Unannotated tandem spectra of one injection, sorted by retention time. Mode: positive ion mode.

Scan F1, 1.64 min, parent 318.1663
129.073 / 4%
131.952 / 4%
141.091 / 5%
177.099 / 7%
189.025 / 6%
208.939 / 4%
237.872 / 5%
246.135 / 4%
250.862 / 5%
255.831 / 8%
264.921 / 6%
295.924 / 5%
301.153 / 12%
307.067 / 5%
308.757 / 6%
309.870 / 5%
315.112 / 2%
318.165 / 100%

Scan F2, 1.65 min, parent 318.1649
88.019 / 4%
141.090 / 3%
149.039 / 5%
156.139 / 3%
159.979 / 3%
162.067 / 3%
187.137 / 3%
199.126 / 4%
212.886 / 3%
213.018 / 3%
220.882 / 3%
228.862 / 4%
239.016 / 3%
241.057 / 3%
247.136 / 3%
264.912 / 4%
271.109 / 4%
274.902 / 4%
275.888 / 3%
276.934 / 3%
316.157 / 7%
318.166 / 100%

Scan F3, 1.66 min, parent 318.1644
89.060 / 12%
107.065 / 4%
116.003 / 2%
159.069 / 2%
159.976 / 3%
172.859 / 2%
181.022 / 4%
197.028 / 3%
219.035 / 3%
220.872 / 3%
237.089 / 3%
242.898 / 3%
258.924 / 4%
264.905 / 3%
270.250 / 2%
283.169 / 2%
295.900 / 3%
301.244 / 2%
301.872 / 3%
302.890 / 3%
306.921 / 2%
318.166 / 100%

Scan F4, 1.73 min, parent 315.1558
87.046 / 12%
89.061 / 20%
161.060 / 20%
162.018 / 14%
163.024 / 14%
168.982 / 15%
188.107 / 23%
207.062 / 44%
245.891 / 19%
263.905 / 19%
264.916 / 14%
274.889 / 17%
277.192 / 15%
279.923 / 14%
280.885 / 14%
281.912 / 16%
285.169 / 21%
289.929 / 17%
291.898 / 26%
294.926 / 15%
295.915 / 16%
315.156 / 100%

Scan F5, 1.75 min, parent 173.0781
84.959 / 26%
99.005 / 13%
104.008 / 5%
122.018 / 14%
130.965 / 8%
133.985 / 21%
149.940 / 13%
150.017 / 34%
153.962 / 12%
163.962 / 14%
173.075 / 100%

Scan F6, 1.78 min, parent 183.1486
88.932 / 7%
97.968 / 41%
100.059 / 6%
100.948 / 6%
113.964 / 50%
118.940 / 6%
123.074 / 6%
125.059 / 6%
131.973 / 37%
137.130 / 6%
140.949 / 6%
141.958 / 20%
153.965 / 5%
154.990 / 6%
156.137 / 66%
158.971 / 6%
159.968 / 100%
160.971 / 9%
176.982 / 6%
177.978 / 19%
178.981 / 6%
183.147 / 59%

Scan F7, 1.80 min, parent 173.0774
84.961 / 12%
109.099 / 11%
118.920 / 5%
123.009 / 8%
130.963 / 9%
131.945 / 8%
132.007 / 14%
136.071 / 14%
147.070 / 9%
148.975 / 9%
149.936 / 18%
150.016 / 39%
153.978 / 8%
154.965 / 9%
161.082 / 15%
173.080 / 100%

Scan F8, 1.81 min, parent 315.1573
102.088 / 8%
133.086 / 8%
144.075 / 9%
145.007 / 7%
145.038 / 6%
161.061 / 8%
163.024 / 8%
181.035 / 7%
189.045 / 6%
210.916 / 6%
220.926 / 7%
228.099 / 7%
263.907 / 11%
277.083 / 9%
281.929 / 9%
283.167 / 14%
284.924 / 6%
291.901 / 11%
294.914 / 8%
313.215 / 8%
313.246 / 12%
315.157 / 100%

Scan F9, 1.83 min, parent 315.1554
135.945 / 6%
142.999 / 5%
144.075 / 7%
163.034 / 6%
166.087 / 12%
180.913 / 6%
183.080 / 8%
203.020 / 6%
207.053 / 10%
225.061 / 20%
227.097 / 15%
233.069 / 6%
239.042 / 7%
250.871 / 6%
251.075 / 33%
264.904 / 12%
265.915 / 10%
273.883 / 6%
294.920 / 6%
295.923 / 7%
312.894 / 6%
315.158 / 100%

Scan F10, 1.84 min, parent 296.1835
80.057 / 24%
89.060 / 100%
107.065 / 12%
124.078 / 18%
133.082 / 38%
148.983 / 8%
155.095 / 18%
161.014 / 13%
163.029 / 14%
177.117 / 14%
192.100 / 15%
216.968 / 14%
233.967 / 10%
241.190 / 13%
255.973 / 17%
263.905 / 18%
271.927 / 24%
279.889 / 15%
291.001 / 11%

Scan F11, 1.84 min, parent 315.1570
89.060 / 16%
120.041 / 8%
149.052 / 7%
161.066 / 11%
163.026 / 10%
173.074 / 6%
174.846 / 7%
177.108 / 10%
192.914 / 6%
225.065 / 8%
227.882 / 9%
233.074 / 10%
251.079 / 25%
253.083 / 7%
264.909 / 7%
273.279 / 6%
277.094 / 10%
278.929 / 9%
306.066 / 8%
312.928 / 6%
313.236 / 6%
315.156 / 100%

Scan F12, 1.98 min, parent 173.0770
84.044 / 11%
85.964 / 12%
107.952 / 11%
112.974 / 7%
122.019 / 29%
124.995 / 10%
125.959 / 8%
130.965 / 15%
136.068 / 13%
142.980 / 13%
143.991 / 5%
145.071 / 14%
148.973 / 6%
149.926 / 13%
150.015 / 42%
156.955 / 9%
173.076 / 100%

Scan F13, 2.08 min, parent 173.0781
85.943 / 9%
102.969 / 8%
120.981 / 12%
122.015 / 9%
133.987 / 18%
143.978 / 14%
144.980 / 13%
150.013 / 35%
153.961 / 5%
154.942 / 13%
173.077 / 100%

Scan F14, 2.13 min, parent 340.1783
89.057 / 3%
116.932 / 2%
133.085 / 4%
152.953 / 4%
155.974 / 3%
177.112 / 3%
186.934 / 4%
199.098 / 2%
219.042 / 3%
242.985 / 2%
255.155 / 2%
284.180 / 3%
285.108 / 2%
289.887 / 2%
293.864 / 3%
300.904 / 4%
314.826 / 4%
337.281 / 3%
338.180 / 2%
338.381 / 2%
340.178 / 100%

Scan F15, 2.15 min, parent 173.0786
84.958 / 43%
88.950 / 3%
102.968 / 5%
121.081 / 9%
148.978 / 9%
150.014 / 48%
151.071 / 13%
170.958 / 7%
173.077 / 100%

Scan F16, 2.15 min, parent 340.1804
84.962 / 2%
87.046 / 2%
89.063 / 2%
90.065 / 2%
124.080 / 3%
133.083 / 4%
142.000 / 2%
155.069 / 4%
168.996 / 2%
203.936 / 2%
208.063 / 3%
227.193 / 6%
279.861 / 2%
285.066 / 2%
293.858 / 2%
305.868 / 2%
321.939 / 2%
327.362 / 2%
338.133 / 3%
338.177 / 5%
338.357 / 3%
340.178 / 100%

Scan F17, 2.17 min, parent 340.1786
89.058 / 3%
133.083 / 2%
155.973 / 1%
157.080 / 1%
163.025 / 1%
170.151 / 1%
175.087 / 1%
177.081 / 1%
177.110 / 2%
215.023 / 1%
269.919 / 1%
279.120 / 1%
281.099 / 1%
285.871 / 1%
293.066 / 1%
295.088 / 1%
302.892 / 2%
311.168 / 1%
320.203 / 1%
331.172 / 1%
338.168 / 1%
340.179 / 100%

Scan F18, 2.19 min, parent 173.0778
84.961 / 19%
104.011 / 13%
122.016 / 12%
125.960 / 12%
126.975 / 11%
130.990 / 7%
131.998 / 10%
148.972 / 9%
149.008 / 11%
149.937 / 11%
150.011 / 35%
153.961 / 9%
173.077 / 100%

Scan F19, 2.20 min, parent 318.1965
80.055 / 16%
87.045 / 10%
89.059 / 100%
102.069 / 23%
124.081 / 34%
133.085 / 56%
134.089 / 5%
146.095 / 4%
177.114 / 13%
283.171 / 6%

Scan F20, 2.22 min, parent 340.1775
80.057 / 1%
89.058 / 1%
102.067 / 1%
133.083 / 2%
177.108 / 1%
278.728 / 1%
337.667 / 1%
338.177 / 3%
340.178 / 100%

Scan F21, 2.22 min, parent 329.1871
87.045 / 9%
89.059 / 100%
90.061 / 6%
91.073 / 4%
108.076 / 6%
133.085 / 70%
135.922 / 6%
144.079 / 42%
166.087 / 22%
177.110 / 29%
188.097 / 4%
193.061 / 5%
194.914 / 5%
218.093 / 4%
221.138 / 9%
222.141 / 7%
260.917 / 5%
263.906 / 12%
264.139 / 5%
264.903 / 6%
269.913 / 4%
283.176 / 14%

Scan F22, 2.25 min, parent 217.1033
79.058 / 10%
151.937 / 13%
157.024 / 10%
191.024 / 9%
212.937 / 12%
215.087 / 6%
217.103 / 100%

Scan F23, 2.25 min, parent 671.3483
89.059 / 2%
183.100 / 2%
261.129 / 2%
272.158 / 2%
312.839 / 2%
317.156 / 2%
363.159 / 2%
388.358 / 2%
389.168 / 2%
406.487 / 3%
481.540 / 1%
490.261 / 2%
525.270 / 1%
535.053 / 2%
542.048 / 1%
544.043 / 2%
587.289 / 2%
597.189 / 2%
613.341 / 19%
614.342 / 8%
668.239 / 2%
671.345 / 100%

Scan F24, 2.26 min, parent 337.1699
89.060 / 10%
93.923 / 8%
97.100 / 12%
103.036 / 8%
128.054 / 10%
131.073 / 18%
151.064 / 8%
161.008 / 9%
161.064 / 16%
163.030 / 18%
166.086 / 10%
189.042 / 14%
207.054 / 15%
221.137 / 10%
224.117 / 13%
225.070 / 11%
251.078 / 10%
269.026 / 8%
315.158 / 12%
317.104 / 8%
321.119 / 10%
337.169 / 100%

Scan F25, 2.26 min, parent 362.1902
87.047 / 2%
89.058 / 6%
112.050 / 2%
133.088 / 3%
159.097 / 3%
163.141 / 2%
193.111 / 3%
221.146 / 3%
251.079 / 2%
257.185 / 2%
284.884 / 2%
305.138 / 3%
332.856 / 2%
340.215 / 2%
342.079 / 3%
359.180 / 3%
359.684 / 7%
359.888 / 2%
360.171 / 5%
360.205 / 6%
360.683 / 3%
362.192 / 100%

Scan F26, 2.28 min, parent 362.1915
89.060 / 11%
133.089 / 3%
135.018 / 1%
144.075 / 7%
155.105 / 1%
178.115 / 1%
182.060 / 2%
214.004 / 2%
227.069 / 2%
230.111 / 2%
254.103 / 2%
256.836 / 2%
269.012 / 1%
283.170 / 2%
286.854 / 2%
287.152 / 2%
321.129 / 1%
336.868 / 2%
339.883 / 2%
359.684 / 3%
360.176 / 4%
362.191 / 100%

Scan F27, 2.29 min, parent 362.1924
87.046 / 1%
89.061 / 3%
102.068 / 1%
120.049 / 1%
124.081 / 1%
133.085 / 3%
134.085 / 1%
144.037 / 1%
145.078 / 1%
163.079 / 1%
166.089 / 2%
177.080 / 1%
177.116 / 2%
184.036 / 1%
187.025 / 1%
265.158 / 1%
284.178 / 1%
338.192 / 1%
340.914 / 1%
359.687 / 2%
360.183 / 1%
362.193 / 100%

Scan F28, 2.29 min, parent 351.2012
84.080 / 12%
89.061 / 100%
90.061 / 10%
99.047 / 16%
103.096 / 9%
123.024 / 8%
133.087 / 71%
143.095 / 46%
144.078 / 35%
166.090 / 34%
177.112 / 51%
188.102 / 27%
202.096 / 10%
211.098 / 10%
217.104 / 9%
221.137 / 12%
228.124 / 9%
250.153 / 22%
261.124 / 11%
265.169 / 9%
283.182 / 9%
284.186 / 11%

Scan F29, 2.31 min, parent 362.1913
89.058 / 1%
133.084 / 3%
144.074 / 2%
145.016 / 1%
177.113 / 2%
277.101 / 1%
305.381 / 1%
347.171 / 1%
359.687 / 2%
360.183 / 1%
362.191 / 100%

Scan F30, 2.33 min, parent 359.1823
87.047 / 8%
89.059 / 23%
103.037 / 12%
133.085 / 28%
144.077 / 29%
145.015 / 8%
161.061 / 15%
163.027 / 11%
166.088 / 26%
177.111 / 21%
187.096 / 8%
188.102 / 13%
189.044 / 8%
207.055 / 24%
221.152 / 8%
251.071 / 9%
261.146 / 7%
277.095 / 15%
315.162 / 8%
337.157 / 11%
348.726 / 8%
359.182 / 100%

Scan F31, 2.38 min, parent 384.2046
89.059 / 7%
90.063 / 1%
102.064 / 1%
133.084 / 3%
144.077 / 2%
155.099 / 1%
166.090 / 2%
177.111 / 2%
188.105 / 1%
210.116 / 1%
381.699 / 4%
382.194 / 2%
382.690 / 1%
384.204 / 100%

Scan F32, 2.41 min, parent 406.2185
89.060 / 5%
102.067 / 1%
124.082 / 1%
133.085 / 5%
144.075 / 2%
166.090 / 2%
177.113 / 1%
188.103 / 1%
210.114 / 1%
221.137 / 1%
283.174 / 1%
403.712 / 3%
404.207 / 2%
406.218 / 100%

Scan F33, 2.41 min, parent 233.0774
84.959 / 10%
123.046 / 21%
167.975 / 12%
178.060 / 5%
186.191 / 13%
187.045 / 15%
188.190 / 11%
190.043 / 13%
208.878 / 11%
209.954 / 15%
226.950 / 7%
233.076 / 100%

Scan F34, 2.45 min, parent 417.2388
87.041 / 5%
89.059 / 100%
90.061 / 7%
102.068 / 7%
107.069 / 5%
124.079 / 7%
131.070 / 7%
133.085 / 78%
134.090 / 8%
144.077 / 32%
155.104 / 4%
166.090 / 47%
175.103 / 4%
177.111 / 33%
188.105 / 21%
221.135 / 10%
232.128 / 7%
239.148 / 5%
283.174 / 4%

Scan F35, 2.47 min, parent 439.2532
80.055 / 9%
89.059 / 100%
90.063 / 5%
102.067 / 7%
107.065 / 6%
131.069 / 7%
133.085 / 53%
134.092 / 4%
144.076 / 39%
166.088 / 25%
175.097 / 4%
177.110 / 23%
188.102 / 21%
199.124 / 6%
210.118 / 6%
221.136 / 6%
232.128 / 6%
283.175 / 9%
287.145 / 5%
436.227 / 5%
437.243 / 11%

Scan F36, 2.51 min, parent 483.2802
87.042 / 6%
89.060 / 100%
90.064 / 6%
102.066 / 5%
124.084 / 7%
133.086 / 99%
134.088 / 8%
144.076 / 41%
155.098 / 7%
164.102 / 5%
166.090 / 36%
175.092 / 6%
177.112 / 41%
188.104 / 18%
199.124 / 5%
210.118 / 6%
221.135 / 9%
232.126 / 6%
239.146 / 5%
283.177 / 9%
480.247 / 7%
481.256 / 12%

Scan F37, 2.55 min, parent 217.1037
93.067 / 4%
136.931 / 4%
156.032 / 5%
188.971 / 5%
198.185 / 8%
217.104 / 100%

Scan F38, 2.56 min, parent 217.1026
148.054 / 4%
170.929 / 10%
173.079 / 5%
210.919 / 9%
217.104 / 100%

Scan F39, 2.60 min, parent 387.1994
80.055 / 4%
89.058 / 4%
118.066 / 4%
124.082 / 6%
133.084 / 14%
137.056 / 3%
193.141 / 4%
205.061 / 4%
212.048 / 5%
218.100 / 4%
232.014 / 4%
245.034 / 4%
259.106 / 4%
264.926 / 4%
299.096 / 4%
324.058 / 4%
355.975 / 5%
369.353 / 4%
385.172 / 6%
385.220 / 8%
385.362 / 4%
387.197 / 100%

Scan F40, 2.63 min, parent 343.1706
91.053 / 5%
99.045 / 4%
117.052 / 3%
122.098 / 4%
131.045 / 3%
137.019 / 3%
152.120 / 3%
163.075 / 3%
168.107 / 5%
178.170 / 3%
186.102 / 5%
194.076 / 9%
195.074 / 3%
233.067 / 4%
267.150 / 3%
279.255 / 3%
285.115 / 4%
294.133 / 4%
299.169 / 5%
307.074 / 3%
341.161 / 23%
343.170 / 100%

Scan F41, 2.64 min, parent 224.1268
77.035 / 7%
91.053 / 10%
118.967 / 8%
121.087 / 10%
133.104 / 14%
150.094 / 20%
152.120 / 12%
195.087 / 8%
203.047 / 13%
224.129 / 100%

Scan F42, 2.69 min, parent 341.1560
81.070 / 12%
93.071 / 7%
105.033 / 6%
121.101 / 6%
132.056 / 6%
133.061 / 6%
134.057 / 7%
139.026 / 6%
139.107 / 6%
184.137 / 7%
197.950 / 8%
211.045 / 6%
217.117 / 6%
225.077 / 6%
265.160 / 9%
279.154 / 10%
281.133 / 7%
283.145 / 8%
286.012 / 11%
289.139 / 7%
323.077 / 7%
341.156 / 100%

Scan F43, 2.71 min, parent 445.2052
89.060 / 11%
102.070 / 5%
114.151 / 4%
121.099 / 5%
130.101 / 5%
158.092 / 5%
164.109 / 4%
177.114 / 9%
178.114 / 4%
179.104 / 4%
194.097 / 5%
199.123 / 4%
275.108 / 6%
276.146 / 4%
283.734 / 4%
304.987 / 4%
342.700 / 4%
385.120 / 7%
421.444 / 5%
443.251 / 5%
443.345 / 4%
445.203 / 100%

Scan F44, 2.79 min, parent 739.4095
89.061 / 1%
133.100 / 1%
177.115 / 1%
215.129 / 1%
216.131 / 1%
217.131 / 1%
225.190 / 1%
303.182 / 1%
551.301 / 1%
569.323 / 1%
618.387 / 1%
735.467 / 1%
736.486 / 1%
737.324 / 1%
737.429 / 1%
739.408 / 100%

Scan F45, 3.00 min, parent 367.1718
79.056 / 9%
93.069 / 10%
97.066 / 9%
108.087 / 12%
141.053 / 9%
143.100 / 14%
159.077 / 11%
168.077 / 11%
170.083 / 12%
193.086 / 16%
225.138 / 10%
242.138 / 11%
245.112 / 20%
247.103 / 9%
283.210 / 11%
306.148 / 9%
307.112 / 15%
307.144 / 16%
308.152 / 15%
365.157 / 36%
365.288 / 12%
367.175 / 100%

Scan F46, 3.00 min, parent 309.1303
91.055 / 52%
111.083 / 84%
121.102 / 46%
122.052 / 64%
128.063 / 28%
130.075 / 70%
133.068 / 70%
145.048 / 92%
149.131 / 56%
191.225 / 26%
195.018 / 62%
211.032 / 34%
214.873 / 54%
225.056 / 46%
227.129 / 80%
250.111 / 62%
251.126 / 100%
297.172 / 56%
307.153 / 66%
307.182 / 48%

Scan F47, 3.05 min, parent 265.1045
87.044 / 10%
95.084 / 13%
136.104 / 5%
138.092 / 12%
179.160 / 8%
183.080 / 7%
227.064 / 10%
230.249 / 11%
240.903 / 6%
253.867 / 12%
265.103 / 100%

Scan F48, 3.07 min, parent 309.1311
97.061 / 7%
107.069 / 3%
107.085 / 4%
125.090 / 10%
135.102 / 3%
143.094 / 9%
144.093 / 7%
197.079 / 6%
202.106 / 6%
202.179 / 7%
207.092 / 6%
221.107 / 5%
249.114 / 8%
265.171 / 10%
268.845 / 3%
271.166 / 4%
287.090 / 3%
289.920 / 5%
305.853 / 3%
309.132 / 100%

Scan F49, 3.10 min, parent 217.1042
115.085 / 17%
119.030 / 8%
145.013 / 6%
181.035 / 13%
217.103 / 100%

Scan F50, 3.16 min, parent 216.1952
89.034 / 5%
140.028 / 13%
174.186 / 100%
198.184 / 27%
216.197 / 86%

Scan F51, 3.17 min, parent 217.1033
156.177 / 9%
166.972 / 7%
174.009 / 20%
174.183 / 52%
174.992 / 12%
215.089 / 10%
217.104 / 100%

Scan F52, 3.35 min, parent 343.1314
92.057 / 3%
97.066 / 3%
123.113 / 2%
140.039 / 3%
146.093 / 2%
153.127 / 2%
181.121 / 2%
184.180 / 3%
215.981 / 2%
222.149 / 3%
223.166 / 2%
240.228 / 16%
241.232 / 4%
301.158 / 3%
318.184 / 7%
341.186 / 2%
343.130 / 100%

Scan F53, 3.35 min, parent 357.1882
104.061 / 4%
133.088 / 4%
137.131 / 4%
149.099 / 4%
159.124 / 6%
162.139 / 4%
171.114 / 5%
186.991 / 4%
191.144 / 3%
199.169 / 5%
221.149 / 3%
222.096 / 3%
224.114 / 3%
230.925 / 4%
231.083 / 5%
237.109 / 4%
241.046 / 4%
277.001 / 3%
344.387 / 3%
355.165 / 3%
355.238 / 23%
357.187 / 100%

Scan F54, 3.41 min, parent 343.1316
79.054 / 3%
86.103 / 4%
95.087 / 3%
105.067 / 4%
109.098 / 3%
119.084 / 6%
137.089 / 3%
147.084 / 7%
147.125 / 4%
148.119 / 5%
161.125 / 3%
219.118 / 3%
221.150 / 3%
222.156 / 3%
223.172 / 4%
283.257 / 3%
317.174 / 3%
318.179 / 4%
319.184 / 7%
323.157 / 4%
341.192 / 3%
343.131 / 100%

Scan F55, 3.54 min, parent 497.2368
93.072 / 6%
95.084 / 5%
119.087 / 6%
133.100 / 4%
171.138 / 4%
175.148 / 13%
375.210 / 5%
435.231 / 10%
436.233 / 4%
437.210 / 20%
448.158 / 4%
450.140 / 4%
495.124 / 7%
495.256 / 95%
497.235 / 100%

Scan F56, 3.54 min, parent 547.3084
79.053 / 1%
103.040 / 1%
105.068 / 1%
141.091 / 2%
183.118 / 1%
217.106 / 1%
232.971 / 1%
243.120 / 1%
283.198 / 1%
331.173 / 2%
382.214 / 1%
405.199 / 2%
501.310 / 2%
502.309 / 1%
543.961 / 1%
544.273 / 1%
544.321 / 1%
545.222 / 1%
545.285 / 1%
545.349 / 14%
545.422 / 2%
547.308 / 100%

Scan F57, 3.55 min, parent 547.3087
177.117 / 1%
187.148 / 1%
403.204 / 1%
502.308 / 2%
545.366 / 29%
547.309 / 100%

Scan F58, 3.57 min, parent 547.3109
107.085 / 4%
117.068 / 4%
199.169 / 4%
247.207 / 4%
503.316 / 7%
543.985 / 3%
545.366 / 79%
547.309 / 100%

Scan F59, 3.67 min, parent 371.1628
91.054 / 4%
106.072 / 10%
119.082 / 5%
121.098 / 3%
123.086 / 5%
123.144 / 3%
129.054 / 6%
147.078 / 4%
174.009 / 3%
178.970 / 3%
182.029 / 3%
191.086 / 4%
199.112 / 3%
250.156 / 3%
311.225 / 3%
329.192 / 6%
331.871 / 5%
345.207 / 10%
346.207 / 19%
347.206 / 5%
369.131 / 3%
371.163 / 100%

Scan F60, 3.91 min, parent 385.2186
119.088 / 1%
123.081 / 2%
131.084 / 1%
173.005 / 1%
205.191 / 1%
210.059 / 1%
213.794 / 2%
226.145 / 1%
245.111 / 1%
250.800 / 1%
271.224 / 1%
299.209 / 1%
311.235 / 1%
342.136 / 1%
342.217 / 2%
345.087 / 1%
360.237 / 1%
378.234 / 1%
383.230 / 2%
383.278 / 2%
383.321 / 1%
385.219 / 100%

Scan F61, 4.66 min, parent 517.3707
89.059 / 1%
95.086 / 1%
102.075 / 1%
105.070 / 1%
121.061 / 1%
133.083 / 2%
134.092 / 1%
169.045 / 1%
178.113 / 1%
215.177 / 1%
232.136 / 1%
242.145 / 1%
275.198 / 1%
323.268 / 2%
327.179 / 1%
373.181 / 1%
401.189 / 1%
463.297 / 2%
496.930 / 1%
515.287 / 2%
515.685 / 1%
517.370 / 100%

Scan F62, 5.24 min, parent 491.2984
85.062 / 1%
102.067 / 1%
124.080 / 1%
126.029 / 1%
133.088 / 2%
139.068 / 1%
143.108 / 3%
144.109 / 1%
151.112 / 1%
155.030 / 3%
163.028 / 2%
167.174 / 1%
219.073 / 1%
227.202 / 2%
255.226 / 2%
283.272 / 4%
291.263 / 1%
313.289 / 1%
405.186 / 3%
488.303 / 2%
489.321 / 4%
491.299 / 100%

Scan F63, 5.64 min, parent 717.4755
89.059 / 1%
171.138 / 1%
199.168 / 1%
200.172 / 1%
309.277 / 2%
545.330 / 1%
573.358 / 1%
714.535 / 1%
717.476 / 100%

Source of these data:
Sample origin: Homo sapiens
MS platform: maXis
Sample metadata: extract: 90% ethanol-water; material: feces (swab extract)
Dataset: AMG Veg 500 09222016
Repository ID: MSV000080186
